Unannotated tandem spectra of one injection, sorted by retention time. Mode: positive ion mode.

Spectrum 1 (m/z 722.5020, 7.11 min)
dominant [>30%] at m/z 184.0728.
intermediate [5-30%] at m/z 85.0978,133.0784,134.0686,138.0568,177.1108,183.8306,185.0941,193.1555,200.2085,221.9424,273.2198,279.1629,305.2082,314.1775,318.8989,321.1998,321.2390,328.3357,337.2345,341.2676,342.1806,348.2192,395.2806,404.0871,419.1824,422.2363,427.1645,483.3622,496.3806,517.2471,549.3126,578.5195,602.6349,641.6262,720.5997.

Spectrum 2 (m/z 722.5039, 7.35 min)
dominant [>30%] at m/z 184.0727,291.2288.
intermediate [5-30%] at m/z 86.0964,89.0555,124.9996,133.9465,134.0892,147.0773,163.0760,165.8010,175.0984,177.1157,207.1331,209.1462,215.1715,233.1866,247.2027,248.2039,265.1594,281.2156,285.0992,290.2509,292.2364,309.2392,341.2983,373.2006,385.2196,395.2468,407.1775,425.2639,579.5222,605.5372,678.4848,706.4745,719.4846,722.5055.

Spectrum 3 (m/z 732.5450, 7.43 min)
dominant [>30%] at m/z 89.0581,184.0718.
intermediate [5-30%] at m/z 56.0269,104.1029,133.0849,134.0868,137.1379,164.0598,177.1117,185.0641,186.0688,201.1713,221.1315,227.0891,241.0346,309.1872,321.2422,341.2983,351.2448,367.2453,380.1604,381.2270,392.2870,394.1506,395.1774,407.3138,430.3457,433.2620,437.1934,437.2516,457.2570,470.2920,547.3287,551.5179,563.5005,591.5643.

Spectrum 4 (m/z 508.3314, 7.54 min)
dominant [>30%] at m/z 89.0557,109.1002,133.0819,155.0713,164.9292,175.1436,179.1439,184.0684,186.1826,199.1772,210.1102,226.1224,231.0694,239.1586,243.1110,256.2571,279.2089,283.1756,284.2926,291.1217,298.3085,321.2455,327.2036,365.1453,430.6754,508.3279.
intermediate [5-30%] at m/z 121.0639,138.0542,182.0906,242.2860,252.0802,284.2370,293.2079,341.1255,374.2225,379.2422.

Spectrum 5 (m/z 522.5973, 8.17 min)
dominant [>30%] at m/z 522.5974.
intermediate [5-30%] at m/z 85.0665,123.0735,133.0988,146.1001,151.1138,184.0720,184.9803,185.0344,185.0533,214.8654,227.2089,233.1076,233.1622,241.9737,243.0789,243.1687,245.9292,249.8665,265.1994,267.2330,270.2964,271.3105,283.1657,288.1212,321.2778,327.2305,334.2801,348.2596,382.3417,383.2284,417.2346,431.0965,482.3220,514.6501,520.3505.

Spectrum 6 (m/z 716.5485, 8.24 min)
dominant [>30%] at m/z 133.0843,184.0729,577.5175.
intermediate [5-30%] at m/z 81.0575,89.0575,95.0891,112.0856,117.0880,149.1313,154.1272,177.1119,177.1543,185.0815,221.1425,262.2170,266.1718,282.2689,282.2887,304.2539,309.1858,327.1985,342.3056,347.2294,349.2846,375.3045,419.3211,421.2606,503.3078,503.3643,504.3149,578.5220,579.0372,605.5663,636.1846,659.2908,716.5489.

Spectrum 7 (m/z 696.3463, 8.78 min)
dominant [>30%] at m/z 581.2461,637.3011,659.2886.
intermediate [5-30%] at m/z 85.0997,96.0857,119.0884,165.1160,178.0684,178.1188,185.0726,221.1319,286.3126,308.1884,323.2660,337.1069,340.2860,370.0129,375.1199,383.2252,385.2358,393.0948,482.5106,525.1771,525.2639,526.1862,526.2194,530.3268,558.4214,582.2465,583.2452,626.4355,638.3112,639.3074,644.4495,659.4374,660.2888.

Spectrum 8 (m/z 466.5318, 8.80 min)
dominant [>30%] at m/z 466.5313.
intermediate [5-30%] at m/z 79.0528,109.0960,114.0915,135.1153,140.0701,149.1310,153.1708,158.9592,173.0949,173.1420,184.0701,196.1253,211.1285,214.2537,242.2797,253.1290,259.1706,267.2685,276.3331,291.2606,306.1494,331.1325,336.2197,337.1498,342.2829,348.2555,364.2606,376.2478,403.3234,415.2916,423.4044,433.3774,441.3342,464.5241,464.8927.

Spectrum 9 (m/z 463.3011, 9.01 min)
dominant [>30%] at m/z 80.0492,93.0696,109.0626,121.1009,124.0827,126.0506,131.0812,135.1175,165.1153,167.1060,184.1724,195.1109,199.0591,201.0638,209.1371,217.1965,219.2108,225.0860,227.1275,232.1460,242.2856,279.0856,288.0430,293.1564,351.1826,401.2736,460.2662,460.4027,461.4099,463.3056.
intermediate [5-30%] at m/z 231.1778,292.1125,405.3055,409.2369,435.1955,461.3543.

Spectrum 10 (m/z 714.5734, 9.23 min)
dominant [>30%] at m/z 184.0713,577.5174.
intermediate [5-30%] at m/z 88.9735,117.0837,118.0851,131.0702,135.1055,146.1171,149.0294,202.0352,205.1317,225.1403,232.1346,245.0635,245.2191,249.2512,265.2558,271.2728,279.1893,295.0527,309.2848,313.2584,329.2079,339.2964,341.9856,375.2774,388.2808,392.1605,466.3991,467.1635,503.3892,574.5401,575.4974,575.6362,578.5126,677.2741.

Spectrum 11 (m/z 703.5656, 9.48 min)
dominant [>30%] at m/z 184.0725.
intermediate [5-30%] at m/z 80.0512,82.0736,133.0838,168.0740,220.1010,253.1020,259.2733,264.2324,266.2786,291.2357,292.1607,294.1722,296.1393,297.2898,323.1518,332.2588,339.2835,356.0672,362.3173,363.2942,374.3073,376.2598,378.3139,379.2695,420.3303,423.2944,447.3056,469.2709,494.2654,532.3466,549.4844,565.5484,605.5548,683.5426,700.6008.

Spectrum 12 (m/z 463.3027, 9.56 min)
dominant [>30%] at m/z 135.1129,141.0544,303.9550,351.1682,463.3058.
intermediate [5-30%] at m/z 101.0646,102.0843,114.0914,163.1113,167.1087,172.1754,184.0728,184.1510,230.1304,240.2818,242.2386,242.2856,243.2862,259.0296,287.0824,299.1809,302.1106,319.2247,322.3435,336.2669,353.1842,368.7205,369.2665,370.9683,371.0296,382.8544,402.1543,403.3455,425.3575,450.5100,461.3681.

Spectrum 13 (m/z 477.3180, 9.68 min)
dominant [>30%] at m/z 153.0532,171.0665,365.1934,475.3657,477.3174.
intermediate [5-30%] at m/z 83.0853,109.0962,113.1001,125.0931,135.0462,135.1155,137.0588,153.1243,154.0629,155.0737,165.1132,167.1450,171.0924,173.0926,192.1125,197.1319,208.1299,233.1449,253.0661,254.2883,257.2640,277.2033,281.7827,297.2729,362.2229,364.2346,374.1960,417.3136,431.2454,432.4062,445.3991.

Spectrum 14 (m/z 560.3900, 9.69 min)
dominant [>30%] at m/z 179.0684,197.0810,558.3726,560.3923.
intermediate [5-30%] at m/z 121.0662,127.1065,129.0887,135.0370,149.1361,151.0731,153.0505,153.1268,169.0574,176.0289,181.1242,190.1229,215.0878,221.1612,236.1362,239.0878,257.1110,263.0931,267.0763,303.1639,324.1455,336.2057,339.0970,340.2820,360.9755,388.2466,391.2148,448.2661,451.2162,498.3547,500.3676,501.3773.

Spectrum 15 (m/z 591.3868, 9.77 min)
dominant [>30%] at m/z 591.3882.
intermediate [5-30%] at m/z 98.0915,99.0883,121.1014,130.0982,132.0600,133.0831,161.0695,165.1237,182.0529,190.1177,199.1300,204.0835,205.1242,227.0836,253.0641,257.2261,264.2621,267.1621,321.2304,337.2823,373.2244,373.3511,415.2605,418.2594,437.1071,461.2480,477.3460,480.2717,486.4048,487.3611,514.4799,517.3199,538.9820,543.4632,570.5262.

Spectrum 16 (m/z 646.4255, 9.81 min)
dominant [>30%] at m/z 643.2885,644.2916.
intermediate [5-30%] at m/z 114.0785,129.0521,138.0585,149.0211,149.1283,165.1203,171.0607,181.0803,181.1071,195.0602,205.0829,230.1482,233.1373,234.1405,253.1135,258.2750,262.2573,264.2704,265.2667,266.1448,278.1328,280.1497,284.1392,347.1947,348.2178,349.0901,391.2781,411.2820,498.7731,531.4053,586.4030,644.0630,644.4011,646.4242.

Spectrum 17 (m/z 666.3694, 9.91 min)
dominant [>30%] at m/z 509.1884,621.3109.
intermediate [5-30%] at m/z 213.1678,223.0509,241.0663,264.2657,271.2055,279.1130,280.1196,335.1772,336.1879,433.1587,453.1256,510.1880,565.2467,566.2513,622.3177,623.3224.
minor [<5%] at m/z 111.0800,116.0774,147.1198,193.1615,215.1413,241.1979,243.1913,271.2558,275.1196,281.2466,301.1377,313.2733,327.3589,397.0611,509.2681,512.1971,522.5922,567.2433.

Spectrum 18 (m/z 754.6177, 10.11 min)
dominant [>30%] at m/z 184.0725,253.0716.
intermediate [5-30%] at m/z 113.1320,146.9789,163.0734,181.0478,182.0524,185.0759,191.0719,209.0796,235.0606,254.0747,271.0800,272.0821,352.1776,383.2095,551.5165,573.4841,697.4760,752.8033.
minor [<5%] at m/z 95.0868,99.1120,118.0858,124.9976,186.0790,207.0654,244.1126,379.1703,432.3862,439.3500,453.2541,566.3635,570.5283,698.4760,702.2606,751.5051.

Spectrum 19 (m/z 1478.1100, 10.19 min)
dominant [>30%] at m/z 760.5832,761.5867.
intermediate [5-30%] at m/z 184.0725,512.1984,552.4924,606.5671,619.4272,622.3645,667.0880,718.5063,721.5895,731.6085,734.5652,735.5599,737.3145,759.6269,759.8467,760.6608,762.5935,764.5829,765.6551,783.5558,786.6001,788.6222,790.5568,799.5248,816.7317,831.7065,837.4664,882.4948,882.6897,883.7765,905.5020,905.6456,939.6141,1463.3176.

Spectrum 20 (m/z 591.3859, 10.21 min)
dominant [>30%] at m/z 213.0737,591.3831.
intermediate [5-30%] at m/z 101.0685,111.1129,123.0749,125.0794,139.0724,140.0888,143.0643,149.0613,165.0553,167.0683,173.1313,178.0810,185.0827,195.0603,207.1252,211.0549,214.0847,227.1931,232.0976,233.1162,253.0635,261.1100,263.1924,267.2682,294.1682,334.1704,362.3090,421.2427,479.2588,481.2749,482.2687,498.4627,533.3823,589.4567.

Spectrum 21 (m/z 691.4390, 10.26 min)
dominant [>30%] at m/z 691.4394.
intermediate [5-30%] at m/z 85.0994,118.0858,125.1328,163.1113,177.0850,187.0650,196.2282,225.0384,234.0795,251.0856,253.1085,256.2537,269.0995,270.1032,287.3182,325.1583,326.1629,340.3546,377.2971,439.3109,460.3347,494.5591,498.3521,517.3180,549.4742,551.4969,552.0400,552.5143,567.4089,579.3057,631.4208,688.4710,688.6079,688.6644,689.4760.

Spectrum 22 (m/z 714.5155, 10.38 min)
dominant [>30%] at m/z 577.5190.
intermediate [5-30%] at m/z 124.0874,132.0972,132.1240,151.1484,164.9705,166.1010,175.0231,184.0681,189.0913,206.1162,214.1642,235.0668,239.2377,243.0919,251.0877,263.0923,265.0605,269.0994,282.2840,286.2993,307.0751,319.1727,325.1626,328.1741,427.7034,454.4612,471.4276,523.4691,575.5023,578.5342,578.5471,656.5417,696.6723,711.7443,712.6639.

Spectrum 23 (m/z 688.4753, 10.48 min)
dominant [>30%] at m/z 251.0892,688.4740.
intermediate [5-30%] at m/z 71.0795,109.0836,133.0621,133.0827,205.0828,206.0934,207.1266,223.0972,225.0833,233.0782,252.0964,263.1367,269.1028,279.1557,293.1330,308.1442,309.1571,311.1105,325.1599,339.2336,340.2097,351.1030,367.1750,382.2210,407.1651,438.3004,494.5766,519.2881,580.3332,611.4620,626.4490,629.4568,631.4217,686.4606.

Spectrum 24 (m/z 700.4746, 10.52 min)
dominant [>30%] at m/z 118.0849,700.4749.
intermediate [5-30%] at m/z 109.1020,124.0865,140.0064,151.0767,164.0849,184.0688,205.1061,225.0708,252.0923,261.1067,263.2374,264.1187,265.2085,270.2728,299.2494,311.2984,312.2976,318.1031,320.1505,321.1514,322.1469,323.1539,339.2806,364.1462,369.3387,548.4630,563.5337,588.3557,605.5364,640.4464,641.4468,692.5352,697.6166,697.6576.

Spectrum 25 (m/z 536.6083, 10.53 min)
dominant [>30%] at m/z 264.2632,282.2759,534.5560,536.6135.
intermediate [5-30%] at m/z 81.0662,85.1011,101.0685,109.1041,119.0879,121.0614,121.0979,125.0927,135.0804,140.1499,149.0240,159.1094,175.0103,187.1491,211.1715,212.2417,232.2459,237.2254,254.2810,267.2291,274.2581,290.1282,317.2527,338.3293,377.3353,394.4496,473.3954,474.4990,477.4176,492.5483,496.5471,499.4660.

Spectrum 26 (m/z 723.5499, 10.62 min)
dominant [>30%] at m/z 184.0706.
intermediate [5-30%] at m/z 97.0992,101.0687,105.0705,159.1198,160.1193,163.1470,169.1684,178.1024,185.0397,185.0717,231.0936,239.2307,247.1213,247.1557,256.1247,274.1443,293.2998,320.1496,321.1607,336.1451,443.2435,454.5049,455.5156,466.5360,467.4122,499.4137,568.4089,578.5138,579.5226,665.4476,683.2167,685.4092,719.8003,720.5848,721.5667.

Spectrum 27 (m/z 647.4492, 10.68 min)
dominant [>30%] at m/z 124.0853,264.2703,535.3217,647.4529.
intermediate [5-30%] at m/z 109.1024,212.1527,214.1261,216.1409,219.0879,233.0836,235.0635,237.1374,249.1446,262.2540,265.2528,266.1296,266.2870,282.2769,283.1192,301.2862,359.3271,363.1733,380.2964,401.4063,404.8987,405.2017,419.2393,421.1871,425.2110,445.2987,473.3409,493.4000,518.3235,613.6023,644.6119,645.5577.

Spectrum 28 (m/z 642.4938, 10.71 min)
dominant [>30%] at m/z 181.0470,181.0849,207.0653,209.0808,235.0609,253.0693.
intermediate [5-30%] at m/z 69.9829,77.0162,93.0720,103.0653,118.0811,120.0320,124.0849,125.1356,140.0686,145.0621,151.0996,167.1198,175.0943,176.0821,179.0690,183.1174,191.0729,196.9762,209.7769,213.2229,237.9590,251.1856,254.0728,282.2779,310.3318,331.1339,362.3071,415.2326,634.7628,640.0827.

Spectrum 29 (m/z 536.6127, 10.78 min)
dominant [>30%] at m/z 264.2649,536.6093.
intermediate [5-30%] at m/z 118.0601,121.1012,124.0876,146.0738,175.0108,187.0783,207.2132,209.1032,211.1346,212.2423,226.9544,251.1535,253.1389,253.2623,254.2784,255.2878,265.2838,270.3224,271.3139,279.3222,282.2792,282.3154,286.3082,293.2831,296.3311,421.2318,427.3614,489.4098,490.1421,492.5471,518.5660,519.5867,533.4087,534.5544.

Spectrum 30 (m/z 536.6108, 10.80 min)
dominant [>30%] at m/z 536.6092.
intermediate [5-30%] at m/z 85.1087,95.0866,109.0982,135.1131,139.0745,169.1581,189.1619,211.2211,220.1718,229.1517,247.2027,252.2634,254.2834,255.2305,264.2682,266.1752,267.1031,269.2222,271.1664,282.2810,283.2854,284.2925,320.3165,326.3321,363.7944,378.2984,389.3741,394.2888,433.4358,459.4018,492.5528,494.2432,494.5257,534.4216,534.5599.

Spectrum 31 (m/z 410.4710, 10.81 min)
dominant [>30%] at m/z 410.4740.
intermediate [5-30%] at m/z 95.0808,97.0995,101.0667,111.0838,123.0426,123.1220,124.0834,125.0908,156.9607,159.1198,159.1525,171.1157,184.0698,193.1194,198.0958,205.1920,209.1864,214.2597,221.2231,228.2322,229.1186,238.1177,240.1866,240.2698,242.2802,245.1162,264.2641,270.1755,270.2441,275.2670,277.3289,288.1684,349.2507,364.3710,408.3696.

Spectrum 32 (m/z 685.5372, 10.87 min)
dominant [>30%] at m/z 685.5374.
intermediate [5-30%] at m/z 62.9089,106.0752,124.1092,165.1407,227.2344,261.2980,262.2308,265.2948,286.3544,296.2425,300.3366,311.3558,313.3163,317.2521,327.1220,383.3139,392.4048,399.2989,461.3784,468.4726,492.6887,494.4624,495.4637,497.3447,522.6789,549.4933,553.4148,607.5045,608.0721,609.4896,610.5029,682.5189,682.8149,683.5476,683.6431.

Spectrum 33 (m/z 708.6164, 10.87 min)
dominant [>30%] at m/z 522.6744,551.4136,607.4831,663.5509,664.5560.
intermediate [5-30%] at m/z 86.1021,109.1085,125.1053,151.1343,177.1452,184.0952,227.2336,246.1194,279.1305,289.1512,291.2712,303.2707,318.2940,340.1758,376.4133,424.3369,469.4009,482.3342,486.4996,495.3442,523.6803,524.6790,532.4688,552.4128,565.6315,607.6483,608.4850,609.5062,705.5947,706.6433,708.6168.

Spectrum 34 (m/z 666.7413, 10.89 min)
dominant [>30%] at m/z 264.3085,282.3233,664.5854.
intermediate [5-30%] at m/z 86.0176,107.1019,192.9368,247.2837,251.2335,252.3079,253.3100,254.3183,263.0825,265.3096,278.1906,278.3365,282.3532,306.1775,334.2595,375.3010,380.2762,395.2983,413.1839,440.2946,447.3375,492.5230,495.3389,496.3461,551.4200,552.4355,604.5550,607.4817,630.7409,631.7080,649.7275,662.8401,664.7775.

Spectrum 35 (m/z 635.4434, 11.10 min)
dominant [>30%] at m/z 264.2658,495.4435,633.4303,635.4427.
intermediate [5-30%] at m/z 101.0656,121.0986,165.1407,177.1069,187.0702,225.0560,233.2223,252.2681,266.2692,282.2700,282.3226,294.1236,305.2417,307.1862,309.0705,309.3221,313.9472,326.3276,337.2697,350.3093,363.1757,371.2014,382.3212,409.1722,436.2699,465.2562,489.4673,521.3124,522.3163,522.6616,523.3184,533.3729.

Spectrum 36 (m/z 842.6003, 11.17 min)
dominant [>30%] at m/z 184.0716,839.6432,840.6472.
intermediate [5-30%] at m/z 91.9859,205.1131,213.1156,235.1007,297.1573,353.1574,355.2363,362.1938,380.1502,410.2391,417.2485,437.2450,445.2119,451.2469,510.3382,522.6013,540.3668,599.4202,610.4670,651.4613,737.5247,764.5276,781.5806,786.6272,788.6158,790.4504,824.6562,838.6089,839.5619,839.7859,840.5791,840.7774,840.8328.

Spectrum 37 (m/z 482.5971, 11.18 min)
dominant [>30%] at m/z 226.2833,254.3195,258.3148,282.3546,286.3492,480.5714.
intermediate [5-30%] at m/z 81.0857,83.0970,85.1134,86.1049,123.1285,137.1108,149.1523,179.1747,182.2131,183.0594,184.2286,212.2665,227.1812,227.2591,227.2849,228.1200,230.2765,231.2843,255.3188,259.3128,277.2226,287.3527,419.3359,420.4430,436.5074,465.5443,465.6543,468.4765,475.4817,480.6949.

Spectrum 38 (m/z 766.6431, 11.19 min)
dominant [>30%] at m/z 184.0983,185.1010.
intermediate [5-30%] at m/z 120.9819,125.0173,164.0298,186.1018,239.0872,625.5975,626.6064,627.6169,762.6991,763.7001,766.6329.
minor [<5%] at m/z 101.0820,109.0908,184.1642,206.1192,208.1686,217.2424,273.2089,284.3378,337.2437,350.1740,355.3303,369.2469,400.3244,404.4078,506.4309,524.4340,534.6032,579.6143,707.6477,723.5910,725.6121,762.8489,764.7375.

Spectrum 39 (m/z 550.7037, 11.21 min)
dominant [>30%] at m/z 550.7043.
intermediate [5-30%] at m/z 254.3181,282.3533,313.2158,383.9755.
minor [<5%] at m/z 86.1085,101.0870,113.1054,133.1176,134.0850,141.0233,149.0915,163.1345,189.1831,227.2289,239.1832,255.8003,261.3015,269.3339,280.3491,284.3254,305.3307,324.3341,377.3508,394.4667,427.4871,445.4910,446.4691,457.4106,469.4748,508.6134,533.5827,534.6946,535.6274,543.1956,548.6136.

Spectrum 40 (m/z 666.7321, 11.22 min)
dominant [>30%] at m/z 264.3032.
intermediate [5-30%] at m/z 96.0913,109.0803,124.1053,125.1084,127.1602,135.1345,175.1210,197.1372,245.1165,249.1763,251.1257,252.3014,264.7740,265.3097,282.3194,283.3172,286.2817,292.3342,293.2051,297.1497,297.3190,301.2144,310.3513,311.3173,368.4256,382.4578,393.4644,450.4138,479.4472,628.7026,630.7108,646.6909,647.6569,663.8288,664.7237.

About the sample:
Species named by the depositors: Pseudomonas aeruginosa group
Mass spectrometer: maXis
Setting: pH 8
Material: sputum culture in artificial CF medium
Data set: WinCF pH Experiments
